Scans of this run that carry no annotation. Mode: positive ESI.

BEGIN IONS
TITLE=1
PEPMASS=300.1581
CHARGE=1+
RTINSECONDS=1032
254.1521 100
255.1240 17
282.1811 12
185.0831 6
168.1471 6
198.1231 6
186.1141 5
236.1661 5
226.1471 4
272.1620 4
283.1811 2
170.0850 1
227.1781 1
156.1031 1
END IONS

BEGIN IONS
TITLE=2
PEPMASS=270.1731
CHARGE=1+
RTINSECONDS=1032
224.1651 100
214.0671 40
168.1051 22
155.0691 19
225.1521 15
156.0751 14
242.1661 9
214.9220 7
196.0541 4
157.0641 4
169.0680 3
243.0860 2
170.1721 2
226.1071 2
END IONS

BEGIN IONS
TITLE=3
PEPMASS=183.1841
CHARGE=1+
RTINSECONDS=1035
155.1441 100
138.1230 85
156.0931 11
127.1431 10
139.1551 8
70.0110 5
86.1191 2
141.0401 1
126.0530 1
END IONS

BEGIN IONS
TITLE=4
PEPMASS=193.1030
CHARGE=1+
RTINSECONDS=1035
175.1011 100
166.1430 31
105.1271 27
107.0541 25
70.0501 17
133.1381 17
165.1021 16
152.1101 14
164.0501 12
135.1521 10
150.0881 9
147.1021 8
137.0511 6
121.1261 5
END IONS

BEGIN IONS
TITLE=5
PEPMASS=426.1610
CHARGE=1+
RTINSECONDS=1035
378.1190 100
408.1760 53
380.1630 38
379.1071 30
309.0901 23
381.1381 13
409.1880 12
407.2070 11
327.1441 10
398.1500 8
397.1301 6
362.1811 6
310.0781 5
332.1750 5
END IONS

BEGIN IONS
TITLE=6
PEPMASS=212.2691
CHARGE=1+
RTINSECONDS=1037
69.0041 100
97.0941 90
83.0190 72
171.0810 37
185.0740 31
169.1280 18
70.9981 17
183.0010 15
197.9920 13
85.0080 13
193.0610 10
157.0290 9
155.1590 8
72.9740 8
END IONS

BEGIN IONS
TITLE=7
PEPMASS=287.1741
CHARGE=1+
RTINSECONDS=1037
269.2081 100
241.1721 31
259.1671 24
244.1951 16
189.0371 15
227.1521 14
187.0691 12
243.2111 12
258.1390 11
245.1201 10
201.1691 10
268.1891 9
145.0661 9
260.0291 9
END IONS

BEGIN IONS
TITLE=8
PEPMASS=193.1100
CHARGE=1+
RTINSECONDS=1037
175.0961 100
166.0941 32
105.1170 31
70.0570 22
107.1061 21
165.0961 20
133.1371 13
164.0770 12
152.1891 11
174.1280 11
119.1191 11
151.0530 9
167.0070 9
137.0810 8
END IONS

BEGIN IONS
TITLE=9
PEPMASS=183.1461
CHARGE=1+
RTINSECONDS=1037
138.1331 100
155.1841 97
156.1081 15
69.9840 5
165.0101 2
141.0971 2
167.1330 1
166.0370 1
140.1530 1
END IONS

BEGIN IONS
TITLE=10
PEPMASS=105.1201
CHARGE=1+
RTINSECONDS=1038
79.0851 100
79.9850 11
END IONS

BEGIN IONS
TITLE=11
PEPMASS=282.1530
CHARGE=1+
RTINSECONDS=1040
226.1221 100
236.1961 76
180.1001 70
168.1151 42
254.1161 39
182.1331 36
169.0531 28
167.1201 24
181.1131 21
237.1800 20
227.1040 18
255.0971 10
183.0580 6
184.1081 5
END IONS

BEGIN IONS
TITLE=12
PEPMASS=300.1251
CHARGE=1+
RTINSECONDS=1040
254.1631 100
282.1171 15
255.1150 13
185.1061 8
168.0891 7
198.0871 6
236.1000 6
272.1351 5
226.1320 4
283.1111 3
186.0521 3
156.0331 1
169.0290 1
180.0360 1
END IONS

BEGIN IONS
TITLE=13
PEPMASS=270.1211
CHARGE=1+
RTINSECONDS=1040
224.1770 100
214.1291 92
168.0491 32
155.1041 29
225.0401 14
215.0770 12
156.0870 10
225.9361 6
169.1280 5
242.0730 5
252.1641 3
157.0781 2
196.1010 2
253.8050 2
END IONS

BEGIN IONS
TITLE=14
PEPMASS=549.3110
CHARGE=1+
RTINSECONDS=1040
531.2661 100
532.3060 47
365.1820 39
530.2891 12
377.2440 11
359.3401 10
521.1031 7
195.0791 6
513.2480 6
533.3141 6
349.2440 6
435.2331 5
461.1711 5
347.3961 5
END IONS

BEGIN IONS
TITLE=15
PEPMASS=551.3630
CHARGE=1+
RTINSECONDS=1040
533.3750 100
532.3251 97
366.1880 21
378.1221 17
365.3071 15
506.1431 14
360.1010 13
534.2120 10
367.2941 9
515.3110 9
359.1860 9
462.2280 8
520.6860 6
441.0070 6
END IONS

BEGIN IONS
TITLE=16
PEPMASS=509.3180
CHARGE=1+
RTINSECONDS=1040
473.2870 100
491.3451 100
455.3050 37
490.3461 19
437.3221 11
492.1671 8
472.2610 7
325.2010 5
307.1360 5
481.1841 4
480.1840 4
482.2561 3
474.2811 3
281.2291 3
END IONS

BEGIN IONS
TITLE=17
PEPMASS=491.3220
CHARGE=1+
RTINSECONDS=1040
473.3640 100
455.3600 41
437.3820 12
472.3541 7
359.1320 6
474.3661 5
419.3181 3
211.1771 3
387.2671 2
375.2350 2
333.2731 2
360.0251 2
405.1851 2
456.3421 2
END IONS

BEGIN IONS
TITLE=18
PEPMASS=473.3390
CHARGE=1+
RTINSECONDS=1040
455.3081 100
456.2251 34
437.3120 28
387.2321 10
438.2701 9
419.2431 5
369.2731 4
249.2711 4
454.2030 4
263.1380 3
315.1911 3
285.1131 3
187.0960 2
223.1980 2
END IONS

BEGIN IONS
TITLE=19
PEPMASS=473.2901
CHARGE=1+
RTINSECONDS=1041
455.2811 100
454.1540 48
444.1691 36
437.2991 24
456.2401 21
426.1771 13
445.2281 13
446.1541 6
387.2840 5
428.1441 5
419.3080 4
427.2440 4
324.0851 4
309.1310 3
END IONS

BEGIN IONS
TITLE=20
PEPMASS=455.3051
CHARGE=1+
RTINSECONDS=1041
437.2850 100
419.2880 22
369.2661 19
436.3031 16
438.3161 15
325.1481 12
427.2220 10
324.1651 8
285.1671 7
223.0431 7
351.2201 7
201.1171 5
408.2310 5
315.2250 5
END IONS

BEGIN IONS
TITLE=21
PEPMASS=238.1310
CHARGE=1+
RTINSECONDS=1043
138.1031 100
126.0411 60
179.0671 35
195.1401 26
192.1101 21
194.1150 20
210.1241 19
220.1051 17
209.1511 17
221.1181 15
137.0860 14
167.1311 12
176.0541 12
110.1451 12
END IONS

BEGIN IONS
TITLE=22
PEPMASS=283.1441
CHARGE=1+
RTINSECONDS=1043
265.0960 100
237.1341 96
227.0981 41
197.1011 36
221.1391 28
181.1480 24
169.0530 23
255.2011 22
226.2761 22
225.1130 21
239.2091 21
266.0081 20
183.0940 19
180.1181 17
END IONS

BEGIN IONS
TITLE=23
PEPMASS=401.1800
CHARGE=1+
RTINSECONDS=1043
383.2150 100
373.2021 46
382.1851 38
384.1761 33
372.1770 29
374.1821 27
355.1571 27
356.1290 24
354.2341 20
357.2101 13
345.1571 12
257.1511 12
287.0970 12
358.2780 11
END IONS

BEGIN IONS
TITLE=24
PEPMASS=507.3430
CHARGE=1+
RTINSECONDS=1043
489.2941 100
471.3181 48
453.2761 16
490.2971 7
488.3130 6
211.1641 5
472.1271 5
317.1641 4
365.1811 4
239.2140 3
435.2831 3
347.1221 3
281.1920 2
175.1061 2
END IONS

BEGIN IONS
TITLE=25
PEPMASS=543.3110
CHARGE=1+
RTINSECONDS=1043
507.3271 100
489.3371 91
525.2850 81
471.3611 28
524.2980 23
526.2170 21
516.2051 18
429.0930 16
515.1581 15
498.0621 10
430.1100 8
506.3621 7
443.0351 6
431.2851 5
END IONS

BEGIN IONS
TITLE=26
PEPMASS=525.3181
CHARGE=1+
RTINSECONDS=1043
507.2840 100
489.2910 75
471.3081 27
453.3191 11
506.5131 7
365.2231 6
508.4021 6
488.1801 5
211.1591 4
435.2980 3
379.8101 2
281.1471 2
319.1380 2
497.2070 2
END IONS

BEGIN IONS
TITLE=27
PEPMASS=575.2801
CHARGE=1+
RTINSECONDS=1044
557.2380 100
558.1960 31
325.2050 27
443.1600 23
517.2831 17
444.1861 16
499.2111 15
556.1910 15
309.0651 15
457.3181 13
531.2601 10
251.1731 9
548.1511 9
547.1581 9
END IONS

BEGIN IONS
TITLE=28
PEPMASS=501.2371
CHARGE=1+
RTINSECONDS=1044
251.1521 100
309.1461 68
425.1481 25
443.1790 20
457.3040 18
385.1870 11
327.1771 10
483.0961 8
483.8091 7
233.2420 7
269.0311 7
283.0780 6
370.3351 5
175.2121 4
END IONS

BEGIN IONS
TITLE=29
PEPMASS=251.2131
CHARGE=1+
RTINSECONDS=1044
233.1790 100
157.1921 77
175.0450 67
143.1411 52
99.0651 39
176.0851 12
84.9760 10
155.0900 10
215.1651 9
145.0861 9
144.0310 4
114.9970 3
247.9701 3
97.0740 3
END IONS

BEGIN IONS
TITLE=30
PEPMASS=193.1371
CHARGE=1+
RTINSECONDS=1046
175.1501 100
105.1050 17
166.0410 11
70.0281 10
165.0580 10
132.9170 9
119.0620 8
151.8841 6
135.9370 4
167.1121 4
137.0560 3
149.1780 3
175.8670 3
146.9360 3
END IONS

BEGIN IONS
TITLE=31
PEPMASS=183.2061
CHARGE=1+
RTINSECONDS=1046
138.1511 100
155.1941 84
127.0591 8
156.0820 7
69.9341 7
82.0160 5
127.9900 4
98.1081 3
86.0971 3
169.1591 2
177.9440 2
177.1310 2
130.9840 1
165.1920 1
END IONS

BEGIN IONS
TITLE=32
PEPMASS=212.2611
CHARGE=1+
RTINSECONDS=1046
68.9530 100
171.0080 90
72.0410 76
83.0820 71
97.1151 51
111.1400 42
69.9641 41
157.0491 31
170.1861 28
197.9721 22
97.9310 17
115.8630 14
185.1770 14
183.0560 14
END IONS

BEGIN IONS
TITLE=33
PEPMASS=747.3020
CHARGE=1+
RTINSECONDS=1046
634.2491 100
678.2541 54
577.2510 31
635.2870 25
729.2521 21
650.3091 21
719.2770 18
549.2411 17
730.3401 15
679.3701 13
436.1871 13
606.2491 10
720.3381 9
578.3210 8
END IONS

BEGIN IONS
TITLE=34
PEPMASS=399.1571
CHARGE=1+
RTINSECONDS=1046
284.1821 100
171.0191 61
286.1660 60
371.1301 56
256.1721 22
143.0630 22
229.1081 19
327.2801 12
285.1530 12
353.1170 7
372.0851 7
381.0910 7
239.0651 6
238.0531 6
END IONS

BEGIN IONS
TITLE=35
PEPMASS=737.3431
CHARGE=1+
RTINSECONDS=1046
467.1750 100
652.2380 97
663.2891 91
720.2921 59
550.2860 58
468.3251 53
635.3630 47
664.3231 41
636.4111 34
623.2370 33
719.3130 32
653.2930 27
456.2401 24
721.3600 23
END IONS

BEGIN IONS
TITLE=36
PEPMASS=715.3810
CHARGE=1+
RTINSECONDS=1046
644.3210 100
645.3120 43
618.2961 28
697.3911 25
559.2750 18
672.3270 14
698.3521 9
619.3110 8
531.2411 7
560.2281 5
630.3311 3
626.2671 3
673.2620 3
646.4221 3
END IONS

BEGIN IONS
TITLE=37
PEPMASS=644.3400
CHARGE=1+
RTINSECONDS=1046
626.3030 100
559.2300 70
531.2661 58
627.3240 32
361.2231 19
448.2151 18
560.2120 16
532.2131 15
391.2521 11
515.3010 7
458.3101 6
449.2220 6
547.2501 5
505.2131 4
END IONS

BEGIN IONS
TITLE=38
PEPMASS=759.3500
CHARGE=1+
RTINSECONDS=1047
644.3420 100
646.2761 71
690.3340 57
361.2501 54
591.2260 48
645.3080 40
674.2531 38
691.3281 32
546.2891 28
647.3011 24
742.2831 22
421.1131 21
675.2350 19
592.2680 19
END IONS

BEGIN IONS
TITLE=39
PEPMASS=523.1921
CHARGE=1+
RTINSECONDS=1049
273.1441 100
255.2151 63
482.0041 12
405.2050 11
508.2161 11
523.1940 11
435.9590 7
495.4241 7
407.0550 7
274.0090 6
479.0560 6
448.2710 6
412.3260 4
338.2680 2
END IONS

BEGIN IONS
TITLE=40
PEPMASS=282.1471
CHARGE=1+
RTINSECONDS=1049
226.1281 100
236.1781 93
180.1371 78
182.1691 54
168.1221 49
254.1250 45
167.0191 29
169.0641 29
181.1130 21
237.1330 20
227.0600 15
255.1131 12
194.0821 7
170.0971 6
END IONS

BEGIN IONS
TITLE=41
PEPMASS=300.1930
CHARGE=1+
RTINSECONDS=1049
254.1291 100
255.0901 25
282.1980 15
168.0291 8
185.0271 7
226.0961 7
198.0700 7
272.1920 6
236.1030 5
283.1201 4
186.0311 4
199.1961 3
268.0020 3
271.2271 2
END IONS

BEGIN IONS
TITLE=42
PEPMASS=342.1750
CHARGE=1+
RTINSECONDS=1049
324.1951 100
296.1551 50
314.1461 31
325.1351 29
297.1111 25
313.1701 24
323.2031 21
298.1880 16
312.1301 12
278.1591 12
300.0491 12
299.1571 11
315.0661 11
282.1021 10
END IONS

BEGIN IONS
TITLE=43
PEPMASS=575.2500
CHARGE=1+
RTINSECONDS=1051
557.2430 100
558.2621 28
325.1381 22
517.1860 22
309.1951 18
443.1750 16
499.2290 16
531.2940 14
556.2220 12
343.1211 10
457.2001 9
501.1901 9
461.1500 8
473.2521 7
END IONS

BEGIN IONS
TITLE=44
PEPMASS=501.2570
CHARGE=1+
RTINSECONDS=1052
309.0561 100
251.1421 56
327.1120 29
457.2621 21
425.1960 21
443.1771 15
309.8281 9
385.1500 8
269.0240 5
233.2190 4
328.0311 4
283.1240 4
483.1731 4
175.0261 3
END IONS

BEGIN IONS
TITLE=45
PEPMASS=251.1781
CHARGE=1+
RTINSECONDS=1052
233.1631 100
157.0601 73
175.1121 58
99.0421 40
143.1331 38
117.0530 8
193.1570 8
86.9640 7
234.0650 7
81.0261 7
85.0780 7
141.0611 6
127.0771 6
215.0620 6
END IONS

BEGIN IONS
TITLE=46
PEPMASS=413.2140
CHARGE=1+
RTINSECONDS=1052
385.1830 100
299.1991 34
367.2271 22
386.1900 17
339.2070 14
395.1780 11
300.1850 10
254.1221 8
255.1621 7
368.1741 5
396.0811 5
226.1331 4
394.1980 4
341.2041 4
END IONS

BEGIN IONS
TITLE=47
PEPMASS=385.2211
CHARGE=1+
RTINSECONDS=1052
367.2220 100
342.1370 85
254.1690 81
341.1960 73
339.2701 56
255.1390 47
368.1731 45
200.0890 29
227.1811 25
208.1020 24
272.1360 24
244.0901 23
226.1651 22
349.2041 22
END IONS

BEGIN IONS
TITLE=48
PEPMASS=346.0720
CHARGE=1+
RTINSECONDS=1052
328.0940 100
314.1421 40
300.1091 28
329.0861 22
158.0741 21
229.0691 14
273.0231 12
301.1031 11
327.2461 9
230.0541 9
231.1061 9
302.1060 9
296.0480 7
286.0661 5
END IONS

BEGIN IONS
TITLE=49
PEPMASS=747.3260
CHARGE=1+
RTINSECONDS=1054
634.2781 100
729.2411 52
577.2250 40
650.2390 33
719.2350 33
678.3151 28
730.2811 26
635.2980 21
549.2991 20
720.2810 20
651.3921 19
648.2930 16
728.2211 13
551.3550 13
END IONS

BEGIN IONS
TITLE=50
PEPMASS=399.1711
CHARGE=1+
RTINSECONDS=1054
284.1741 100
171.1171 65
371.2370 59
286.0321 54
256.0700 24
285.2451 15
143.0420 12
229.1150 8
287.2591 8
327.2220 6
268.1241 5
301.2350 5
239.0291 5
353.2701 5
END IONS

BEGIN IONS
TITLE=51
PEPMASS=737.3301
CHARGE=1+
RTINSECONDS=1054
663.3140 100
719.3221 68
664.1930 66
467.1591 64
652.2451 52
720.2730 48
721.2141 43
635.3121 27
564.2161 27
551.3820 25
634.2250 23
623.2920 21
624.1690 21
653.2750 20
END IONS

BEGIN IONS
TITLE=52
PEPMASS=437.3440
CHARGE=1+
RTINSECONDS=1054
419.2891 100
420.3061 32
351.1831 23
201.1720 15
297.2310 11
401.2350 8
279.1551 8
409.2800 8
333.3181 8
199.0961 7
395.2160 6
410.1290 6
253.1771 6
339.2090 6
END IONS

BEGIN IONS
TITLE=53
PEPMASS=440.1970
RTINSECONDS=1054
421.3040 100
392.1411 71
422.2070 65
394.1750 31
353.3031 16
309.0891 15
201.1530 14
371.2141 13
383.1641 13
403.3990 10
393.1051 9
327.1781 9
411.3071 9
384.1320 8
END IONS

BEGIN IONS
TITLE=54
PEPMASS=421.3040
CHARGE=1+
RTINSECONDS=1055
403.2410 100
335.2010 26
404.2491 25
402.2521 20
311.1880 20
392.1560 19
379.1201 19
293.1060 18
253.1700 18
365.2050 17
204.2321 16
281.1400 16
349.1620 15
225.1651 14
END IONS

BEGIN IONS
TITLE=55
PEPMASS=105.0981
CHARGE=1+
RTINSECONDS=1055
79.0010 100
77.0670 29
END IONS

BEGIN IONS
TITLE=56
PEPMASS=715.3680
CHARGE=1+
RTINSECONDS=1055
644.3190 100
645.2800 37
697.3030 29
618.2230 24
672.2841 22
559.2770 16
698.2841 13
619.3160 9
560.2120 5
646.1581 5
626.3511 4
519.2391 4
531.2861 4
628.3000 4
END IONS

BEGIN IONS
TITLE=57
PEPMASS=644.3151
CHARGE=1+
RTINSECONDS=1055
626.2961 100
559.2350 83
531.2610 67
448.3241 20
627.2971 19
532.3100 17
560.1641 17
361.1460 14
547.2631 11
515.2830 9
458.2390 8
561.2460 8
391.0721 6
278.1871 6
END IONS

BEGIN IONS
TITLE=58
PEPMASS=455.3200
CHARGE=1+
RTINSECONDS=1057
437.3020 100
419.3030 18
438.2810 16
369.2361 9
351.2350 6
201.1741 6
289.2281 5
233.1451 5
426.1951 5
297.2220 4
410.0970 4
436.2581 4
217.2421 4
420.3641 4
END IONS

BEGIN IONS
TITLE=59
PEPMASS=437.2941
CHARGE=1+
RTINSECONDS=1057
419.3430 100
201.2101 53
351.3091 26
420.3541 23
159.0070 13
199.1991 11
202.1281 9
243.2180 8
279.1770 8
203.2501 7
145.0441 6
183.0871 6
223.1840 6
333.1500 6
END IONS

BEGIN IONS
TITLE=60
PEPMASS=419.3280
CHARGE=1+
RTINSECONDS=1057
401.2751 100
279.1960 96
363.1130 43
280.0670 43
293.2601 40
277.1150 39
265.1081 36
333.1480 35
251.0410 26
317.1440 23
187.1050 22
197.0700 22
402.2981 21
290.8410 20
END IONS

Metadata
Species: Trichophyton erinacei
Instrument: Orbitrap Fusion
Sample: strain: IMI 101051; material: culture broth extract; extract: HP-20 resin, acetone eluate; medium: Sabouraud dextrose broth
Data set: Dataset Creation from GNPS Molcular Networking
